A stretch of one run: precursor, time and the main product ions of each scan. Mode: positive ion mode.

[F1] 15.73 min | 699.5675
mz & I(rel) \\
639.3977 & 100 \\
641.4886 & 29 \\
682.5278 & 25 \\
426.4218 & 24 \\
454.7296 & 12 \\
614.7183 & 10 \\
616.6819 & 8 \\
623.4141 & 8 \\
631.4987 & 7 \\
578.3213 & 6 \\
442.7826 & 6 \\
655.7273 & 4 \\
550.7273 & 3 \\
294.8182 & 2 \\

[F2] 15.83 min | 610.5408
mz & I(rel) \\
354.9639 & 100 \\
313.1629 & 60 \\
575.4146 & 52 \\
337.1810 & 33 \\
593.3549 & 17 \\
592.8135 & 8 \\
266.9069 & 7 \\
280.9985 & 6 \\
221.0617 & 5 \\
370.9055 & 5 \\
339.3124 & 4 \\
311.3348 & 4 \\
263.2273 & 3 \\

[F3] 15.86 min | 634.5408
mz & I(rel) \\
617.4214 & 100 \\
599.4345 & 24 \\
337.1948 & 12 \\
313.1855 & 9 \\
339.2135 & 8 \\
335.2766 & 3 \\

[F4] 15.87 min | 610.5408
mz & I(rel) \\
313.2175 & 100 \\
354.9835 & 94 \\
575.4063 & 75 \\
337.2170 & 46 \\
593.4335 & 19 \\
592.7989 & 18 \\
281.1534 & 7 \\
339.2567 & 7 \\
311.1551 & 7 \\
267.0821 & 6 \\
263.2476 & 6 \\
371.0851 & 3 \\
221.0624 & 3 \\
355.9665 & 2 \\
577.0452 & 2 \\

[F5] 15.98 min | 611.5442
mz & I(rel) \\
356.0089 & 100 \\
576.4090 & 99 \\
355.0014 & 65 \\
313.1772 & 49 \\
314.2234 & 42 \\
337.2258 & 31 \\
338.2054 & 24 \\
594.4136 & 24 \\
593.7678 & 17 \\
281.9854 & 7 \\
281.0997 & 6 \\
371.9961 & 6 \\
221.1253 & 4 \\
312.2139 & 4 \\
268.0719 & 4 \\
340.3151 & 4 \\
263.2864 & 4 \\
267.1666 & 4 \\
542.7795 & 3 \\
311.2419 & 3 \\
575.4927 & 3 \\
370.9556 & 2 \\
222.1849 & 2 \\

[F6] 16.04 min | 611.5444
mz & I(rel) \\
576.4241 & 100 \\
314.2392 & 59 \\
356.0135 & 58 \\
313.2213 & 54 \\
594.2508 & 45 \\
338.2375 & 34 \\
354.9570 & 34 \\
337.1994 & 28 \\
339.2773 & 6 \\
312.2685 & 5 \\
340.2301 & 4 \\
311.3411 & 4 \\
575.3378 & 4 \\
220.9435 & 4 \\
594.8667 & 3 \\
593.2622 & 3 \\
282.1019 & 3 \\
371.0159 & 3 \\
331.1502 & 3 \\
222.1792 & 3 \\
577.9476 & 3 \\
267.1123 & 2 \\
268.0764 & 2 \\
281.1087 & 2 \\

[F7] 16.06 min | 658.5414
mz & I(rel) \\
313.2176 & 100 \\
641.3996 & 39 \\
311.1982 & 25 \\
385.3417 & 12 \\
293.2921 & 12 \\
623.4144 & 8 \\
227.1126 & 2 \\
215.2535 & 2 \\

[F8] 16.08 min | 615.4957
mz & I(rel) \\
359.1683 & 100 \\
303.1413 & 27 \\
337.2519 & 25 \\
313.2754 & 17 \\
335.2909 & 12 \\
361.1840 & 8 \\
333.3384 & 4 \\
341.2449 & 3 \\
342.1554 & 2 \\

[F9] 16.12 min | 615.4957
mz & I(rel) \\
359.1773 & 100 \\
337.3007 & 22 \\
303.1422 & 19 \\
313.2282 & 19 \\
335.2553 & 14 \\
358.6572 & 3 \\
361.2392 & 3 \\
341.2309 & 3 \\
333.3040 & 2 \\
597.1346 & 2 \\
311.3009 & 2 \\

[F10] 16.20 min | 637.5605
mz & I(rel) \\
602.4764 & 100 \\
620.4980 & 67 \\
619.9744 & 19 \\
340.2497 & 15 \\
337.2157 & 14 \\
338.2548 & 13 \\
339.2684 & 11 \\
601.5334 & 3 \\
310.3572 & 2 \\

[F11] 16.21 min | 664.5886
mz & I(rel) \\
608.2517 & 100 \\
552.1176 & 28 \\
367.1974 & 16 \\
601.5793 & 16 \\
647.3790 & 15 \\
351.2409 & 15 \\
365.2939 & 12 \\
607.2708 & 11 \\
408.2437 & 8 \\
619.2453 & 6 \\
551.2142 & 5 \\
313.3289 & 5 \\
407.2744 & 4 \\
629.5082 & 4 \\
595.6979 & 3 \\
646.0631 & 3 \\
619.8276 & 3 \\
352.2748 & 3 \\
646.5797 & 3 \\
596.7200 & 3 \\
527.3834 & 3 \\
393.3173 & 2 \\
611.3547 & 2 \\
528.0143 & 2 \\

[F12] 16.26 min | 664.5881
mz & I(rel) \\
608.2689 & 100 \\
647.4016 & 28 \\
552.2155 & 26 \\
607.2116 & 24 \\
601.6046 & 16 \\
629.6280 & 12 \\
365.3195 & 12 \\
351.3152 & 10 \\
646.4908 & 10 \\
367.3524 & 8 \\
619.4891 & 8 \\
551.3839 & 5 \\
550.8444 & 5 \\
352.2238 & 5 \\
407.2176 & 4 \\
595.7966 & 4 \\
527.6875 & 4 \\
311.2672 & 3 \\
313.2789 & 3 \\
611.4504 & 2 \\
496.3401 & 2 \\
309.3393 & 2 \\
383.4096 & 2 \\
618.6508 & 2 \\

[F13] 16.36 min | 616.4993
mz & I(rel) \\
359.1367 & 100 \\
360.1431 & 33 \\
303.1494 & 26 \\
337.2298 & 16 \\
313.2363 & 16 \\
335.2042 & 9 \\
338.1498 & 7 \\
304.1324 & 6 \\
314.3251 & 4 \\
336.3060 & 4 \\
361.2622 & 4 \\

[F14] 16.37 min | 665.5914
mz & I(rel) \\
327.1240 & 100 \\
383.1525 & 88 \\
409.2043 & 49 \\
361.3011 & 36 \\
353.3145 & 26 \\
339.3134 & 26 \\
609.3743 & 19 \\
602.5503 & 8 \\
608.1614 & 5 \\
359.4308 & 4 \\
553.3035 & 4 \\
365.0671 & 3 \\
648.2979 & 3 \\
648.8102 & 3 \\
368.0162 & 2 \\
366.3501 & 2 \\
630.4454 & 2 \\
385.2445 & 2 \\
313.3526 & 2 \\

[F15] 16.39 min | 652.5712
mz & I(rel) \\
355.2287 & 100 \\
634.8370 & 85 \\
491.3036 & 76 \\
353.2321 & 70 \\
463.3305 & 68 \\
635.4974 & 60 \\
311.2999 & 45 \\
617.4921 & 43 \\
379.1991 & 34 \\
297.1897 & 28 \\
561.5582 & 20 \\
409.2645 & 19 \\
381.3439 & 18 \\
477.5468 & 14 \\
380.3177 & 13 \\
407.3190 & 11 \\
430.1289 & 8 \\
535.4982 & 8 \\
583.5873 & 8 \\
245.0412 & 8 \\
491.8182 & 5 \\
265.2727 & 4 \\
339.2727 & 4 \\
632.0000 & 4 \\
383.4546 & 4 \\
313.3636 & 4 \\
516.0000 & 3 \\

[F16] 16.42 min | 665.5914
mz & I(rel) \\
327.1094 & 100 \\
383.1569 & 81 \\
409.2487 & 67 \\
361.2354 & 28 \\
353.2394 & 27 \\
339.3733 & 27 \\
609.3663 & 17 \\
648.5204 & 8 \\
602.5023 & 6 \\
630.4836 & 4 \\
596.8468 & 4 \\
359.2099 & 4 \\
553.2145 & 4 \\
313.3270 & 3 \\
387.4126 & 3 \\
337.1695 & 3 \\
620.3759 & 2 \\
529.9924 & 2 \\
367.2652 & 2 \\

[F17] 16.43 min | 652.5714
mz & I(rel) \\
635.3279 & 100 \\
355.2288 & 73 \\
297.2915 & 65 \\
491.4026 & 62 \\
463.4070 & 61 \\
617.5406 & 34 \\
381.2829 & 30 \\
311.3743 & 26 \\
407.3510 & 17 \\
618.9092 & 15 \\
493.2264 & 15 \\
353.3197 & 14 \\
472.8626 & 13 \\
605.6882 & 13 \\
583.5012 & 11 \\
588.6702 & 11 \\
493.9495 & 9 \\
505.3151 & 9 \\
584.6786 & 9 \\
265.2213 & 9 \\
268.0451 & 8 \\
477.1367 & 8 \\
516.4987 & 8 \\
564.2728 & 6 \\
388.4546 & 5 \\
501.9091 & 5 \\
599.4546 & 4 \\
488.9091 & 4 \\

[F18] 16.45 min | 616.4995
mz & I(rel) \\
359.1565 & 100 \\
360.1134 & 33 \\
337.2201 & 23 \\
303.1484 & 22 \\
313.1974 & 17 \\
335.2001 & 12 \\
304.3299 & 7 \\
338.2919 & 6 \\
314.3387 & 5 \\
361.1783 & 5 \\
333.2369 & 4 \\
339.3079 & 3 \\
336.1868 & 2 \\

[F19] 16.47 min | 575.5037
mz & I(rel) \\
313.2206 & 100 \\
319.1978 & 95 \\
263.1822 & 74 \\
245.1876 & 38 \\
501.4695 & 24 \\
239.0525 & 17 \\
163.1062 & 15 \\
161.1424 & 14 \\
175.0978 & 13 \\
301.2274 & 12 \\
237.1796 & 12 \\
265.2111 & 12 \\
177.0953 & 11 \\
135.1311 & 11 \\
483.3088 & 9 \\
133.0726 & 8 \\
145.1008 & 7 \\
339.3414 & 7 \\
137.1371 & 7 \\
235.1243 & 7 \\
335.2870 & 6 \\
159.1354 & 6 \\
203.1924 & 5 \\
165.1216 & 5 \\
297.2455 & 5 \\
199.2177 & 5 \\
519.2990 & 5 \\
171.0804 & 5 \\

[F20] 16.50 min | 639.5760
mz & I(rel) \\
383.1659 & 100 \\
327.1378 & 53 \\
622.5729 & 17 \\
313.2350 & 15 \\
604.5543 & 14 \\
342.0953 & 9 \\
311.3845 & 8 \\
341.3222 & 8 \\
312.1832 & 5 \\
335.2218 & 5 \\
576.4511 & 4 \\
338.2260 & 2 \\
621.3536 & 2 \\

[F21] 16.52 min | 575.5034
mz & I(rel) \\
319.2368 & 100 \\
313.2241 & 93 \\
263.1985 & 61 \\
245.1861 & 34 \\
501.4153 & 20 \\
239.0776 & 18 \\
163.1311 & 15 \\
149.1165 & 15 \\
175.1261 & 15 \\
161.0857 & 13 \\
135.1360 & 13 \\
265.2968 & 12 \\
237.2629 & 12 \\
147.1872 & 11 \\
301.2021 & 10 \\
189.1013 & 9 \\
339.3609 & 9 \\
177.1395 & 8 \\
133.1768 & 7 \\
219.1482 & 7 \\
335.2771 & 6 \\
137.1330 & 6 \\
159.0909 & 6 \\
483.5695 & 6 \\
221.1731 & 6 \\
145.1851 & 6 \\
199.1627 & 5 \\
311.1957 & 5 \\

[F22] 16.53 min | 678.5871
mz & I(rel) \\
661.4325 & 100 \\
643.3600 & 31 \\
660.7004 & 29 \\
379.0686 & 20 \\
609.9982 & 16 \\
369.3625 & 12 \\
633.5950 & 10 \\
303.2315 & 10 \\
573.3209 & 8 \\
323.2269 & 8 \\
493.2352 & 7 \\
407.7273 & 4 \\
457.9091 & 4 \\
601.6364 & 3 \\
292.3636 & 3 \\
610.5455 & 3 \\
299.1818 & 3 \\
632.0909 & 3 \\

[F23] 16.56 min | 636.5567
mz & I(rel) \\
601.4503 & 100 \\
619.4037 & 84 \\
339.2216 & 27 \\
337.2151 & 26 \\
600.9410 & 4 \\
618.6678 & 2 \\

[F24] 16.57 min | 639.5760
mz & I(rel) \\
383.2044 & 100 \\
327.2220 & 51 \\
622.3363 & 21 \\
604.4732 & 20 \\
313.1686 & 15 \\
576.4394 & 9 \\
342.2197 & 8 \\
339.1441 & 7 \\
340.2518 & 6 \\
312.3665 & 6 \\
341.2120 & 5 \\
502.8346 & 5 \\
359.3100 & 4 \\
621.4902 & 2 \\

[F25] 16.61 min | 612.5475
mz & I(rel) \\
357.0024 & 100 \\
577.3925 & 84 \\
355.0116 & 57 \\
314.2509 & 47 \\
355.9959 & 43 \\
595.1291 & 43 \\
339.3261 & 29 \\
313.2914 & 26 \\
338.2798 & 25 \\
315.2275 & 23 \\
341.3402 & 13 \\
337.2480 & 12 \\
266.9994 & 9 \\
283.1131 & 8 \\
595.7179 & 7 \\
268.9753 & 7 \\
281.1349 & 6 \\
373.0069 & 5 \\
370.7782 & 4 \\
221.2366 & 4 \\
372.1281 & 4 \\
578.9190 & 4 \\
451.4306 & 4 \\
268.0708 & 3 \\
222.1538 & 3 \\
282.0260 & 2 \\
263.0509 & 2 \\

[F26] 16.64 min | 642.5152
mz & I(rel) \\
359.1772 & 100 \\
360.2062 & 59 \\
361.2311 & 41 \\
303.1617 & 35 \\
339.2430 & 23 \\
362.3194 & 22 \\
337.2412 & 21 \\
304.1679 & 15 \\
338.2873 & 13 \\
340.3940 & 11 \\
369.3483 & 10 \\
305.1906 & 6 \\
453.3073 & 5 \\
306.0954 & 4 \\

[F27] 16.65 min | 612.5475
mz & I(rel) \\
577.4139 & 100 \\
356.9790 & 69 \\
314.2339 & 37 \\
354.9808 & 37 \\
313.2031 & 30 \\
595.3863 & 26 \\
315.2383 & 25 \\
356.0066 & 22 \\
339.2187 & 22 \\
338.2166 & 21 \\
594.6784 & 20 \\
337.2721 & 10 \\
281.0934 & 7 \\
341.3000 & 6 \\
269.0888 & 4 \\
267.0329 & 4 \\
221.1967 & 3 \\
263.2837 & 3 \\
267.9928 & 3 \\
264.2199 & 3 \\
371.1106 & 3 \\
373.0301 & 3 \\
283.0344 & 2 \\
576.4050 & 2 \\

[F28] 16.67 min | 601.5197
mz & I(rel) \\
319.1958 & 100 \\
527.4363 & 96 \\
545.4189 & 94 \\
339.2283 & 89 \\
265.1880 & 75 \\
263.1883 & 73 \\
245.1825 & 38 \\
509.4398 & 37 \\
247.2978 & 29 \\
337.2258 & 28 \\
163.1482 & 22 \\
583.4789 & 21 \\
175.1600 & 19 \\
161.1989 & 17 \\
321.2298 & 16 \\
301.2311 & 14 \\
335.2913 & 13 \\
189.2392 & 12 \\
249.2215 & 11 \\
503.4751 & 10 \\
191.1547 & 9 \\
277.2393 & 9 \\
147.1759 & 8 \\
187.0826 & 8 \\
433.3902 & 8 \\
491.3224 & 8 \\
517.5190 & 7 \\
489.4140 & 7 \\

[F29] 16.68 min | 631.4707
mz & I(rel) \\
487.3587 & 100 \\
349.3192 & 44 \\
465.4838 & 36 \\
327.3126 & 31 \\
613.5786 & 26 \\
319.0930 & 12 \\
562.9453 & 11 \\
287.2563 & 10 \\
548.8588 & 7 \\
427.4931 & 7 \\
450.4928 & 7 \\
269.1398 & 6 \\
494.9523 & 6 \\
266.3131 & 5 \\
361.4062 & 5 \\
384.9549 & 4 \\
612.2728 & 3 \\
585.0000 & 3 \\
309.2727 & 3 \\
390.0909 & 3 \\
563.6364 & 3 \\
441.4546 & 2 \\
586.6364 & 2 \\
293.0909 & 2 \\

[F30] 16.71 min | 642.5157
mz & I(rel) \\
359.1581 & 100 \\
360.1855 & 59 \\
361.1668 & 32 \\
303.1720 & 28 \\
337.2006 & 22 \\
339.2614 & 20 \\
362.2848 & 18 \\
304.2659 & 16 \\
340.3487 & 13 \\
338.2399 & 11 \\
369.2853 & 10 \\
305.0910 & 7 \\
306.2709 & 4 \\
467.4893 & 3 \\
624.9847 & 2 \\

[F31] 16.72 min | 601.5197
mz & I(rel) \\
319.2123 & 100 \\
339.2436 & 84 \\
527.3817 & 83 \\
545.4046 & 75 \\
265.2125 & 72 \\
263.2162 & 70 \\
245.1994 & 39 \\
509.3720 & 35 \\
337.2196 & 32 \\
247.1831 & 26 \\
163.1409 & 23 \\
583.5419 & 20 \\
175.1019 & 18 \\
149.1310 & 18 \\
321.2184 & 14 \\
301.1861 & 14 \\
161.1247 & 13 \\
177.1525 & 12 \\
335.2591 & 12 \\
147.1134 & 11 \\
503.5164 & 10 \\
173.2077 & 9 \\
447.3813 & 8 \\
489.3118 & 8 \\
159.1284 & 7 \\
191.1834 & 7 \\
433.4480 & 7 \\
235.1499 & 6 \\

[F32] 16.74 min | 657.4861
mz & I(rel) \\
383.4168 & 100 \\
382.8958 & 70 \\
467.4032 & 43 \\
384.2759 & 41 \\
468.4565 & 33 \\
345.2565 & 26 \\
393.1855 & 26 \\
377.3617 & 22 \\
499.8734 & 21 \\
566.3188 & 18 \\
354.9565 & 15 \\
369.3128 & 15 \\
495.5013 & 14 \\
597.4078 & 13 \\
370.6836 & 12 \\
375.2328 & 12 \\
552.5901 & 11 \\
410.0909 & 7 \\
524.4545 & 5 \\
309.0000 & 5 \\

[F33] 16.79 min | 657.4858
mz & I(rel) \\
383.1772 & 100 \\
467.3048 & 42 \\
495.3296 & 39 \\
384.3092 & 39 \\
639.5546 & 34 \\
369.3481 & 26 \\
411.4039 & 26 \\
588.7170 & 26 \\
580.6320 & 17 \\
345.1841 & 15 \\
596.9568 & 12 \\
401.2209 & 11 \\
367.4079 & 10 \\
269.0365 & 10 \\
272.0572 & 9 \\
353.4145 & 9 \\
599.2286 & 9 \\
622.2254 & 9 \\
524.5085 & 8 \\
468.3229 & 8 \\
370.3260 & 8 \\
382.0448 & 8 \\
530.7744 & 7 \\
521.0000 & 4 \\
589.9091 & 4 \\
385.1818 & 3 \\
439.2727 & 3 \\

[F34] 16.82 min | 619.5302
mz & I(rel) \\
601.4765 & 100 \\
527.3992 & 34 \\
545.3990 & 22 \\
583.4695 & 5 \\
339.3439 & 5 \\
509.3973 & 5 \\
337.1571 & 4 \\
600.9330 & 3 \\

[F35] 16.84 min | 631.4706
mz & I(rel) \\
487.4091 & 100 \\
465.4356 & 22 \\
327.3615 & 14 \\
349.3678 & 10 \\
562.9063 & 10 \\
494.8678 & 5 \\
563.4507 & 3 \\
348.8597 & 3 \\
293.1902 & 3 \\

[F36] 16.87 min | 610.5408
mz & I(rel) \\
313.2272 & 100 \\
575.4119 & 75 \\
337.2342 & 53 \\
593.4058 & 20 \\
355.0029 & 18 \\
592.8182 & 11 \\
263.1857 & 7 \\
339.2060 & 3 \\
331.1429 & 3 \\
311.3026 & 2 \\
245.2071 & 2 \\

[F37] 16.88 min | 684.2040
mz & I(rel) \\
428.9667 & 100 \\
340.9603 & 35 \\
354.9867 & 18 \\
267.0586 & 5 \\
280.9938 & 3 \\
221.1318 & 3 \\
444.8464 & 3 \\
324.9802 & 2 \\

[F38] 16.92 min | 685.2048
mz & I(rel) \\
429.9593 & 100 \\
429.0050 & 66 \\
341.9312 & 32 \\
340.9127 & 31 \\
354.9745 & 17 \\
356.0088 & 15 \\
266.9815 & 5 \\
268.0355 & 3 \\
411.3208 & 3 \\
221.1293 & 3 \\
445.7992 & 3 \\
281.1024 & 3 \\
444.8808 & 3 \\
281.9571 & 3 \\
358.7641 & 2 \\
222.1561 & 2 \\

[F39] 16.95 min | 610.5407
mz & I(rel) \\
313.2245 & 100 \\
575.4313 & 82 \\
337.2126 & 63 \\
593.3141 & 33 \\
355.0026 & 30 \\
592.5704 & 7 \\
263.1515 & 6 \\
331.1070 & 4 \\
339.2595 & 4 \\
574.9244 & 4 \\
266.9721 & 3 \\
245.1860 & 3 \\

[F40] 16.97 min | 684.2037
mz & I(rel) \\
428.9447 & 100 \\
340.9684 & 34 \\
355.0050 & 20 \\
266.9476 & 6 \\
221.0202 & 3 \\
281.0074 & 3 \\
444.8807 & 3 \\

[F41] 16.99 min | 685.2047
mz & I(rel) \\
429.9589 & 100 \\
429.0459 & 67 \\
341.9784 & 31 \\
340.9799 & 28 \\
356.0071 & 16 \\
354.9993 & 14 \\
267.0292 & 4 \\
221.1262 & 4 \\
445.8533 & 3 \\
411.3467 & 3 \\
428.4583 & 3 \\
267.9670 & 3 \\
282.1205 & 2 \\
281.0850 & 2 \\

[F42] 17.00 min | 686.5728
mz & I(rel) \\
430.9578 & 100 \\
341.1792 & 61 \\
428.9992 & 43 \\
430.0117 & 35 \\
343.0318 & 29 \\
669.4152 & 23 \\
356.9633 & 15 \\
339.3098 & 14 \\
342.0305 & 11 \\
355.0050 & 11 \\
311.2111 & 9 \\
356.0161 & 7 \\
651.4628 & 6 \\
293.2546 & 6 \\
385.3046 & 4 \\
267.0439 & 4 \\
269.0820 & 4 \\
221.1422 & 4 \\
281.0406 & 3 \\
207.0833 & 2 \\
222.1582 & 2 \\
428.4453 & 2 \\
268.0267 & 2 \\

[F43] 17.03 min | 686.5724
mz & I(rel) \\
430.9666 & 100 \\
341.1402 & 66 \\
428.9923 & 49 \\
430.0083 & 34 \\
342.9539 & 25 \\
669.4245 & 22 \\
356.9899 & 16 \\
355.0038 & 15 \\
341.9929 & 14 \\
311.2377 & 12 \\
339.2092 & 12 \\
356.0476 & 8 \\
651.4386 & 6 \\
293.2773 & 5 \\
385.2765 & 5 \\
266.9641 & 5 \\
446.8445 & 4 \\
269.0517 & 3 \\
221.1347 & 2 \\
281.0819 & 2 \\
295.0749 & 2 \\

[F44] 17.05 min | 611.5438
mz & I(rel) \\
355.9967 & 100 \\
354.9800 & 58 \\
576.5648 & 17 \\
594.1368 & 14 \\
313.1961 & 10 \\
314.3378 & 8 \\
338.2260 & 7 \\
281.0599 & 7 \\
267.0175 & 7 \\
337.3110 & 7 \\
371.9486 & 5 \\
221.0752 & 5 \\
268.0459 & 4 \\
282.1727 & 4 \\

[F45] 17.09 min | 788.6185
mz & I(rel) \\
184.0470 & 100 \\
491.3809 & 19 \\
771.6692 & 17 \\
599.4797 & 9 \\
753.5743 & 6 \\
769.5206 & 4 \\
493.5094 & 2 \\

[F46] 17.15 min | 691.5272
mz & I(rel) \\
351.1242 & 100 \\
407.1710 & 73 \\
341.2973 & 21 \\
353.1257 & 11 \\
622.7077 & 7 \\
361.4002 & 4 \\
554.7436 & 2 \\

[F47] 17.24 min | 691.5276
mz & I(rel) \\
407.1898 & 100 \\
351.2197 & 92 \\
341.3615 & 16 \\
353.3143 & 8 \\
622.7892 & 7 \\
385.1733 & 6 \\
674.4719 & 2 \\

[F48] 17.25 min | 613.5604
mz & I(rel) \\
358.1108 & 100 \\
356.1055 & 89 \\
357.0514 & 70 \\
578.4310 & 46 \\
596.3820 & 44 \\
355.0493 & 42 \\
340.3037 & 36 \\
314.3481 & 28 \\
476.7901 & 28 \\
313.2710 & 26 \\
486.8855 & 17 \\
339.1162 & 14 \\
284.2487 & 11 \\
222.1388 & 8 \\
342.1885 & 8 \\
452.4612 & 8 \\
374.1637 & 8 \\
282.0172 & 8 \\
544.9141 & 7 \\
410.0854 & 6 \\
545.7651 & 4 \\
269.0449 & 4 \\
580.1320 & 3 \\
256.3202 & 3 \\

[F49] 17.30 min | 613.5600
mz & I(rel) \\
358.1095 & 100 \\
356.1116 & 90 \\
357.0987 & 74 \\
578.4810 & 62 \\
355.0894 & 51 \\
596.4927 & 44 \\
314.3607 & 44 \\
544.8260 & 42 \\
595.6414 & 41 \\
476.8161 & 35 \\
313.3532 & 35 \\
340.2612 & 34 \\
282.0519 & 21 \\
341.2679 & 20 \\
486.8553 & 17 \\
268.9827 & 13 \\
283.0529 & 11 \\
339.3662 & 10 \\
342.2882 & 10 \\
580.1874 & 8 \\
268.1777 & 7 \\
511.6820 & 5 \\
289.2302 & 5 \\
266.8586 & 5 \\
567.9591 & 5 \\
401.7727 & 4 \\
221.8719 & 3 \\
474.0488 & 3 \\

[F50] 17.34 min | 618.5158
mz & I(rel) \\
361.1753 & 100 \\
362.2294 & 87 \\
340.4017 & 60 \\
339.2688 & 52 \\
549.7079 & 26 \\
313.3503 & 24 \\
600.3842 & 24 \\
336.1963 & 20 \\
410.4620 & 17 \\
550.4790 & 15 \\
506.7281 & 13 \\
306.1747 & 12 \\
573.4216 & 11 \\
601.0373 & 10 \\
481.9546 & 9 \\
279.2816 & 8 \\
551.1306 & 7 \\
325.3094 & 5 \\
492.3096 & 5 \\
177.1377 & 5 \\
537.0583 & 4 \\
540.2254 & 4 \\
342.2727 & 2 \\
532.2728 & 2 \\
321.3636 & 2 \\

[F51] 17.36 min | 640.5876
mz & I(rel) \\
341.2379 & 100 \\
623.4739 & 36 \\
367.2484 & 35 \\
605.4937 & 21 \\
369.1653 & 16 \\
479.5403 & 11 \\
577.5077 & 10 \\
622.5068 & 8 \\
572.7455 & 7 \\
343.2644 & 7 \\
451.5414 & 3 \\
465.3671 & 3 \\
311.9632 & 2 \\
493.5541 & 2 \\
338.3194 & 2 \\
598.8582 & 2 \\

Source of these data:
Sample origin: Mus musculus
MS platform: LTQ-FT Thermo Scientific
Method: TG positive mode LC-MS, LTQ ion trap
Treatment: fasted, normal chow diet
Material: hepatocyte lipid droplets
Genotype: wild type
Project: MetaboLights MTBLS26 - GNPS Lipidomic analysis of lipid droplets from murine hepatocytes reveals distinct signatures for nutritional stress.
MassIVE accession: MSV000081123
